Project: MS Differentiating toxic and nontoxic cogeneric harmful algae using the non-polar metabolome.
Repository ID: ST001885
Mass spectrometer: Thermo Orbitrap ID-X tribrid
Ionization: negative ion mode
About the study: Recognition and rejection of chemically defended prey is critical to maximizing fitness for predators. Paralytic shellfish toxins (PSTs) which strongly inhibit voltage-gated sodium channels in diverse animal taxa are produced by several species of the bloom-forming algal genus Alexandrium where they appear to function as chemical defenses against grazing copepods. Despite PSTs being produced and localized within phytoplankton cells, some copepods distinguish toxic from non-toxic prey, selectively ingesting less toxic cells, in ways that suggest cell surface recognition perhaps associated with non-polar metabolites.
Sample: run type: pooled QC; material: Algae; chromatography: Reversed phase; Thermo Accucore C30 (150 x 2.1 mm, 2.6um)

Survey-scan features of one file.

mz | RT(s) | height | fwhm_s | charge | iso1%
1099.717 | 392 | 1.8e5 | 5 | 1 | 62
908.605 | 392 | 1.7e5 | 3 | - | -
259.002 | 392 | 1.5e5 | 15 | - | -
1463.336 | 393 | 7.7e5 | 3 | 1 | 120
1099.273 | 393 | 3.9e5 | 3 | 1 | 82
240.060 | 393 | 3.4e5 | 4 | - | -
387.097 | 393 | 2.9e5 | 4 | 1 | 23
1509.326 | 393 | 2.9e5 | 3 | 1 | 132
314.078 | 393 | 2.6e5 | 4 | - | -
224.028 | 393 | 1.9e5 | 4 | - | -
1173.293 | 393 | 1.3e5 | 6 | 1 | 103
166.040 | 393 | 1.3e5 | 3 | - | -
1412.337 | 393 | 1.2e5 | 3 | 1 | 123
1025.253 | 393 | 1.1e5 | 3 | - | -
1387.320 | 393 | 4.5e5 | 4 | 1 | 83
1358.749 | 393 | 2.7e5 | 5 | 1 | 67
1423.343 | 393 | 1.9e5 | 2 | 1 | 62
1125.729 | 393 | 1.6e5 | 3 | 1 | 63
300.992 | 393 | 1.1e5 | 11 | - | -
547.059 | 393 | 1.1e5 | 5 | - | -
1546.366 | 394 | 1.2e5 | 3 | 1 | 117
1166.722 | 395 | 1.8e5 | 3 | 1 | 35
1165.719 | 395 | 1.5e5 | 4 | - | -
667.879 | 395 | 1.4e5 | 5 | 2 | 80
218.989 | 395 | 1.1e5 | 18 | - | -
308.998 | 395 | 1.5e5 | 18 | - | -
997.699 | 396 | 3.8e5 | 4 | 1 | 59
1022.692 | 396 | 3.8e5 | 3 | 1 | 65
1441.336 | 396 | 1.9e5 | 3 | 1 | 135
501.036 | 396 | 1.2e5 | 15 | - | -
1123.746 | 396 | 3.5e5 | 5 | 1 | 83
1071.715 | 396 | 3.3e5 | 4 | 1 | 79
417.017 | 397 | 1.1e5 | 18 | - | -
1061.451 | 397 | 2.1e5 | 3 | 1 | 68
737.594 | 397 | 1.9e5 | 4 | 1 | 46
763.610 | 397 | 1.3e5 | 3 | 1 | 58
1359.879 | 397 | 1.3e5 | 6 | 1 | 70
387.026 | 397 | 1.1e5 | 24 | - | -
299.099 | 398 | 4.6e5 | 17 | - | -
930.705 | 398 | 3.5e5 | 3 | 1 | 65
999.694 | 398 | 3.1e5 | 7 | 1 | 65
866.339 | 398 | 3.0e5 | 3 | 1 | 55
345.104 | 398 | 2.4e5 | 10 | - | -
1012.574 | 398 | 2.4e5 | 6 | - | -
433.012 | 398 | 1.1e5 | 20 | - | -
953.713 | 398 | 3.2e5 | 3 | - | -
927.697 | 398 | 2.1e5 | 3 | 1 | 48
170.833 | 398 | 1.4e5 | 4 | - | -
1023.715 | 398 | 1.4e5 | 4 | - | -
897.539 | 398 | 1.2e5 | 3 | 1 | 79
1372.764 | 399 | 4.0e5 | 3 | 1 | 73
705.677 | 399 | 3.8e5 | 7 | - | -
674.886 | 399 | 2.4e5 | 4 | 2 | 81
1149.763 | 399 | 2.1e5 | 3 | 1 | 85
695.547 | 399 | 1.8e5 | 2 | - | -
1269.825 | 399 | 1.7e5 | 4 | - | -
1437.887 | 399 | 1.6e5 | 3 | 1 | 96
803.750 | 399 | 1.5e5 | 7 | - | -
1169.919 | 399 | 1.2e5 | 3 | 1 | 97
559.040 | 399 | 1.1e5 | 5 | - | -
1125.762 | 400 | 5.8e5 | 3 | 1 | 72
675.666 | 400 | 5.5e5 | 5 | 1 | 48
825.662 | 400 | 5.2e5 | 4 | 1 | 60
1073.731 | 400 | 3.9e5 | 4 | 1 | 76
704.583 | 400 | 2.7e5 | 3 | 1 | 61
1232.842 | 400 | 2.0e5 | 3 | 1 | 59
1011.608 | 400 | 1.7e5 | 3 | 1 | 75
851.677 | 400 | 1.6e5 | 7 | 1 | 79
1025.731 | 400 | 1.4e5 | 3 | 1 | 68
777.662 | 400 | 1.1e5 | 3 | - | -
1256.809 | 400 | 7.8e5 | 4 | 1 | 77
1011.571 | 400 | 3.3e5 | 5 | - | -
983.540 | 400 | 2.2e5 | 4 | - | -
197.808 | 400 | 1.6e5 | 3 | - | -
844.595 | 400 | 1.2e5 | 8 | 1 | 62
1079.714 | 401 | 1.8e5 | 3 | - | -
1039.747 | 401 | 1.5e5 | 4 | 1 | 73
1597.070 | 401 | 2.5e5 | 4 | 1 | 92
1410.899 | 401 | 1.3e5 | 3 | - | -
195.811 | 401 | 1.2e5 | 4 | - | -
240.060 | 402 | 2.9e5 | 3 | - | -
1173.292 | 402 | 2.6e5 | 3 | 1 | 99
1462.344 | 402 | 2.5e5 | 5 | 1 | 94
1622.382 | 402 | 2.0e5 | 2 | - | -
224.028 | 402 | 2.0e5 | 3 | - | -
173.435 | 402 | 1.9e5 | 10 | - | -
387.097 | 402 | 1.8e5 | 4 | - | -
231.932 | 402 | 1.4e5 | 10 | - | -
1248.313 | 402 | 1.4e5 | 3 | - | -
314.082 | 402 | 1.3e5 | 3 | - | -
1497.360 | 402 | 1.2e5 | 2 | - | -
877.216 | 402 | 1.1e5 | 3 | - | -
225.025 | 402 | 1.6e5 | 3 | - | -
1099.273 | 402 | 1.6e5 | 3 | 1 | 93
951.235 | 402 | 1.2e5 | 3 | 1 | 73
1483.944 | 403 | 2.0e5 | 4 | 1 | 103
1987.436 | 403 | 1.7e5 | 3 | 1 | 130
1537.356 | 403 | 2.4e5 | 6 | 1 | 143
799.646 | 403 | 2.3e5 | 6 | 1 | 60
1515.355 | 403 | 1.7e5 | 3 | 1 | 112
